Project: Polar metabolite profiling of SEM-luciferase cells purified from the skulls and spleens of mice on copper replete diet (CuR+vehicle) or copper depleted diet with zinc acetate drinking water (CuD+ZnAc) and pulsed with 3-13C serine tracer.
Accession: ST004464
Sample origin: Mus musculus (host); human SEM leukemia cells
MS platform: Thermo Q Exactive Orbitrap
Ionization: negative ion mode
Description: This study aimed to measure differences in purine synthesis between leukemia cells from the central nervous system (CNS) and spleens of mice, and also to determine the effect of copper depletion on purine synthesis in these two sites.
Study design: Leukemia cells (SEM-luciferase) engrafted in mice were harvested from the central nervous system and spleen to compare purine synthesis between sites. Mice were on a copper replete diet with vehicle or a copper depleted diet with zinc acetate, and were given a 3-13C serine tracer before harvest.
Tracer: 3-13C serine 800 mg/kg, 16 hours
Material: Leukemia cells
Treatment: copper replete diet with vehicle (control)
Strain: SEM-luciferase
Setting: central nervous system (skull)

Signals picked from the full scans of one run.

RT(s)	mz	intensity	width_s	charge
961	389.477	3.7e5	28	-
962	288.951	2.0e5	64	-
962	197.978	1.6e5	40	-
963	112.988	4.3e5	19	-
965	127.004	1.3e6	15	-
965	125.900	1.6e5	22	-
969	158.010	9.8e4	152	-
972	135.030	4.2e6	5	-
972	123.999	1.5e6	8	-
972	231.975	1.9e5	26	-
974	197.979	1.3e5	49	-
975	175.033	1.2e5	28	-
976	112.988	4.4e5	12	-
977	129.020	3.3e6	14	-
977	123.999	1.5e6	6	-
977	353.976	2.5e5	22	-
977	405.033	1.1e5	16	-
977	309.986	1.1e5	21	-
978	381.989	4.6e5	19	1
981	328.926	1.8e5	101	-
982	80.965	1.6e6	21	-
982	261.967	3.2e5	19	-
982	197.997	9.7e4	6	-
983	208.935	1.6e5	80	-
985	197.978	1.4e5	40	-
986	406.904	1.4e5	66	-
986	197.980	1.2e5	18	-
988	125.901	1.9e5	22	-
988	175.019	1.4e5	34	-
990	235.954	2.8e5	75	-
991	351.058	1.7e5	8	-
992	313.932	2.3e5	84	-
994	232.925	2.8e5	110	-
994	238.021	1.3e5	33	-
995	295.886	3.8e5	54	-
995	125.900	1.7e5	7	-
995	94.983	1.3e5	6	-
996	80.965	1.6e6	24	-
996	127.004	1.1e6	12	-
998	175.033	1.5e5	25	-
998	197.997	1.1e5	21	-
999	125.900	2.3e5	12	-
1004	135.030	4.0e6	17	-
1004	129.020	3.2e6	14	-
1004	101.025	2.1e6	21	-
1004	96.970	1.5e6	15	-
1004	123.999	1.4e6	27	-
1004	297.884	2.9e5	55	-
1005	127.004	1.2e6	11	-
1005	112.988	4.1e5	33	-
1005	401.961	1.6e5	18	-
1005	228.994	1.4e5	54	-
1007	396.971	9.8e4	17	-
1008	254.016	5.6e5	58	-
1009	197.997	1.1e5	11	-
1011	129.020	2.9e6	5	-
1014	125.900	2.4e5	30	-
1015	135.030	3.8e6	12	-
1015	132.868	2.6e5	56	-
1016	129.020	3.0e6	11	-
1016	105.020	1.0e6	6	-
1018	101.025	2.1e6	28	-
1018	80.965	1.5e6	40	-
1018	127.004	1.1e6	18	-
1018	110.025	7.0e5	9	-
1018	197.978	1.1e5	21	-
1023	106.041	1.6e5	17	-
1024	89.025	9.2e5	9	1
1028	100.986	9.7e5	306	-
1029	197.979	1.1e5	30	-
1033	135.030	3.6e6	7	-
1033	112.988	3.7e5	9	-
1037	197.996	9.6e4	12	-
1040	135.030	3.7e6	5	-
1040	129.020	2.8e6	12	-
1044	127.004	9.5e5	8	-
